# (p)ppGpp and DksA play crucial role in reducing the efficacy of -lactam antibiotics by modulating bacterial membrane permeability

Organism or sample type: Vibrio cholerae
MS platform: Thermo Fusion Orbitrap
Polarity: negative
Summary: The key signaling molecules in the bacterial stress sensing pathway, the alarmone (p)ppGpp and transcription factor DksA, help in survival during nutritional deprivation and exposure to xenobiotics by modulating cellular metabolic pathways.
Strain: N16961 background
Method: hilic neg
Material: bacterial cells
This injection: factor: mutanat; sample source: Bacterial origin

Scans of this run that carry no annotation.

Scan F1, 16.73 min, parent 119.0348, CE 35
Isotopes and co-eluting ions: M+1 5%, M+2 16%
major [above 10% of base peak]	59.014

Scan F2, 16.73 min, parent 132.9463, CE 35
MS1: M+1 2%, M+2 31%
major [above 10% of base peak]	59.014 58.449 128.757 63.586 64.284 121.338 117.823

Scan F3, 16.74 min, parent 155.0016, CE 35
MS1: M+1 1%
major [above 10% of base peak]	59.014

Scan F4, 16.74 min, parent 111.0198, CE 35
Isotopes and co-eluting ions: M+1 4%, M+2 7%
major [above 10% of base peak]	111.020 109.177 57.729 51.338 76.118 55.702

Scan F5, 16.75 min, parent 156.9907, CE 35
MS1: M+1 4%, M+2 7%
major [above 10% of base peak]	59.014

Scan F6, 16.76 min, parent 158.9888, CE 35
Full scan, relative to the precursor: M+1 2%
major [above 10% of base peak]	59.014
minor [below 10%]	61.018 60.017 88.947

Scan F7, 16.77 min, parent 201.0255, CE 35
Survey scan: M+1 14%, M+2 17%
major [above 10% of base peak]	59.014 174.218 201.027
minor [below 10%]	77.101 61.922 154.095 121.888 64.044

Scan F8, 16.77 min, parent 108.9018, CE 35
major [above 10% of base peak]	63.489 84.699 79.796 103.664 62.439 62.226 103.786 86.542 53.937 62.849

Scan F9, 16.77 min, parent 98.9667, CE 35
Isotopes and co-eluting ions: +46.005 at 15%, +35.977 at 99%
major [above 10% of base peak]	60.993 59.013 88.906 60.017 76.951

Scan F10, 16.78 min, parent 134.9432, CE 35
major [above 10% of base peak]	59.013 99.925 116.920 107.036 55.084

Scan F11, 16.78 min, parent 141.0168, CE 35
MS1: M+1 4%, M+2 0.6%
major [above 10% of base peak]	59.014

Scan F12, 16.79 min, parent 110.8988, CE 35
major [above 10% of base peak]	63.016 100.106 55.004 86.893

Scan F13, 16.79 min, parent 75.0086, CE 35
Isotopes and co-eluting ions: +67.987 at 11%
major [above 10% of base peak]	75.008 57.849 71.545

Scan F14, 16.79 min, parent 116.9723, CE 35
major [above 10% of base peak]	59.013 95.691 84.524 66.994 67.658 65.477 52.161 88.430 101.990 110.777

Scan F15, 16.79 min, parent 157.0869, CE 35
major [above 10% of base peak]	59.014

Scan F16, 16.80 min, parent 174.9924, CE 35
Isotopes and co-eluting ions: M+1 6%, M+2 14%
major [above 10% of base peak]	59.013 124.115 143.118 132.981

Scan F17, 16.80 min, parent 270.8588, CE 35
major [above 10% of base peak]	60.634 205.384 59.013 68.414 70.838 58.229 55.688

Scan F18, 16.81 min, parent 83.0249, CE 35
major [above 10% of base peak]	83.025 79.060 71.243 57.831 55.454 61.415

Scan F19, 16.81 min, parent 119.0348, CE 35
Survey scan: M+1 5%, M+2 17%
major [above 10% of base peak]	59.014

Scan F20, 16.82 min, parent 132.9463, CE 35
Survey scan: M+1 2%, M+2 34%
major [above 10% of base peak]	59.014 69.088 94.038 51.022

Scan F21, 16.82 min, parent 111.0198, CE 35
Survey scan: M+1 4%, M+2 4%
major [above 10% of base peak]	111.019 76.959 104.655 58.614 58.235

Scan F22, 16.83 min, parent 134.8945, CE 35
major [above 10% of base peak]	59.013 134.894 53.922 128.083

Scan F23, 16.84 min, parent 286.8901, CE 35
major [above 10% of base peak]	68.031 101.990 227.202 102.991

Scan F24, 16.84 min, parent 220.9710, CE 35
major [above 10% of base peak]	59.013 149.997 73.029 166.983 149.985 150.003 150.009 108.959 62.925 179.939 58.949 152.813

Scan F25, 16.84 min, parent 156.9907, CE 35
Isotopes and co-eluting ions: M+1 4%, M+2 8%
major [above 10% of base peak]	59.014

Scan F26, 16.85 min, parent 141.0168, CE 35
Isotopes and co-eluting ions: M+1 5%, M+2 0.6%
major [above 10% of base peak]	59.014

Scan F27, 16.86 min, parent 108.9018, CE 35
major [above 10% of base peak]	66.706 79.350 60.602 76.334 73.647 55.675 51.332 99.026

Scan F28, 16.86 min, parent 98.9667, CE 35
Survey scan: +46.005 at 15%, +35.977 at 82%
major [above 10% of base peak]	60.993 59.013 61.944 53.990

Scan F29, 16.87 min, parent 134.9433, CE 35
major [above 10% of base peak]	59.013 99.925 83.956 124.092

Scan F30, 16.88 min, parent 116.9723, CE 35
major [above 10% of base peak]	59.013 73.029 99.925 68.090 50.970 75.897

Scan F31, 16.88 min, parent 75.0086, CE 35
major [above 10% of base peak]	75.008 72.425 53.097 56.634 71.194 51.199 50.111 53.814

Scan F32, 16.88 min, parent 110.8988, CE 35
major [above 10% of base peak]	78.420 78.323 94.714 56.689 51.579 70.144 61.222

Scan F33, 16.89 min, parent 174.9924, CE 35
major [above 10% of base peak]	59.013 73.880 63.925 71.100

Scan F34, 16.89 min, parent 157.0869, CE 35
major [above 10% of base peak]	59.014

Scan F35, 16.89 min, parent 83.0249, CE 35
major [above 10% of base peak]	58.406 51.327 61.218 73.894 53.130

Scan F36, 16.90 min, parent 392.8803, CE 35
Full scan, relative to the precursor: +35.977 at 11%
major [above 10% of base peak]	59.013 156.991 129.969 148.922 371.773

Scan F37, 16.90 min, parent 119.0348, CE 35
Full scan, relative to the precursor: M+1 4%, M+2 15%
major [above 10% of base peak]	59.014

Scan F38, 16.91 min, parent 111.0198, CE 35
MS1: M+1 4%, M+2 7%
major [above 10% of base peak]	111.019 63.678 83.241 99.152 104.529 101.129 66.533

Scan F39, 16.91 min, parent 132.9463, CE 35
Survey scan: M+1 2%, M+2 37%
major [above 10% of base peak]	59.014 66.018 58.002 84.889

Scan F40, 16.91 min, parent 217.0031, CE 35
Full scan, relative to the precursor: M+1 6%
major [above 10% of base peak]	59.014 174.992
minor [below 10%]	217.003 54.999 69.959

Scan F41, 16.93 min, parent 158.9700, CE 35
major [above 10% of base peak]	59.014
minor [below 10%]	61.018 60.017

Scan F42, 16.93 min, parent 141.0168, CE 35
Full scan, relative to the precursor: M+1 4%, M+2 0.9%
major [above 10% of base peak]	59.014

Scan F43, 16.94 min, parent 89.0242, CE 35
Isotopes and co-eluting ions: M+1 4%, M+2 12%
major [above 10% of base peak]	89.024 51.171 52.408 58.373

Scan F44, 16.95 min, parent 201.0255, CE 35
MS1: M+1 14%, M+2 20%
major [above 10% of base peak]	59.014
minor [below 10%]	70.048 118.837 166.575 72.796 90.162 78.617 78.116 154.538 96.645 103.646 58.429

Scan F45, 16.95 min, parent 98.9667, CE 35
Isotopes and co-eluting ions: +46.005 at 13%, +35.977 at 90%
major [above 10% of base peak]	60.993 89.917 67.660 57.472 88.599 97.055 80.541 53.478 91.801 80.152 74.495 55.722

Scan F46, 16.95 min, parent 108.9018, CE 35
major [above 10% of base peak]	92.395 70.790 57.185 57.412 51.333

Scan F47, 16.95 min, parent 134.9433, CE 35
major [above 10% of base peak]	59.013 99.925 129.854 101.862 91.962 76.008 109.865 108.029

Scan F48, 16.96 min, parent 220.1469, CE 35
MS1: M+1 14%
major [above 10% of base peak]	220.146 148.052 59.013 177.190 166.983 61.052 118.127

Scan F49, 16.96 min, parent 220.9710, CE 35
major [above 10% of base peak]	59.013 150.011 150.018 150.004 75.039 126.021 186.098 178.182 132.092

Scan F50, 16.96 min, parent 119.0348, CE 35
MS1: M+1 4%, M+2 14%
major [above 10% of base peak]	59.014

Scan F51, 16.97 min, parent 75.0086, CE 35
major [above 10% of base peak]	75.008 64.478 57.400 57.071

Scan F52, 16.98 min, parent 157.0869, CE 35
major [above 10% of base peak]	59.014

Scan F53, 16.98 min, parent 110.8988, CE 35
major [above 10% of base peak]	67.308 87.398 83.857 104.782 77.573 80.650 76.642

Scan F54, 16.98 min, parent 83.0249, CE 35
major [above 10% of base peak]	83.024 71.771 80.488 63.090 51.064

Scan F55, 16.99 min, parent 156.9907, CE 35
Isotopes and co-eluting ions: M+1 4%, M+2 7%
major [above 10% of base peak]	59.014

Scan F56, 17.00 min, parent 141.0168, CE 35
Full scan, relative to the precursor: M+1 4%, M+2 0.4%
major [above 10% of base peak]	59.014

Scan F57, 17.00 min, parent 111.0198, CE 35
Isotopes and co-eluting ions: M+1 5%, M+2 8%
major [above 10% of base peak]	111.019 60.815 107.848 102.601 51.718 106.240

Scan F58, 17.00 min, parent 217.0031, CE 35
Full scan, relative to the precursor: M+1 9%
major [above 10% of base peak]	59.014 174.992 173.542
minor [below 10%]	217.003 63.435 125.417 90.353 75.530 50.240 52.642

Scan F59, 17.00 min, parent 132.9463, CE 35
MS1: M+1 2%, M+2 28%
major [above 10% of base peak]	59.014 115.003 79.511 72.707 57.924 50.471 51.632

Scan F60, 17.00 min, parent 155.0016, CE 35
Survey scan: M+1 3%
major [above 10% of base peak]	59.014
minor [below 10%]	76.969

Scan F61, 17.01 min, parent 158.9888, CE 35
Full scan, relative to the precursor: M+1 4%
major [above 10% of base peak]	59.014
minor [below 10%]	61.018 60.017 118.130

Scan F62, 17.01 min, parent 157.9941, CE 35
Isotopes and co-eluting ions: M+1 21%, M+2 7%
major [above 10% of base peak]	59.014 60.017
minor [below 10%]	93.776 148.392 68.867 69.464 148.540 64.639

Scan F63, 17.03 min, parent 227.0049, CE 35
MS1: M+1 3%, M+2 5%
major [above 10% of base peak]	59.014 166.983 148.973
minor [below 10%]	164.170
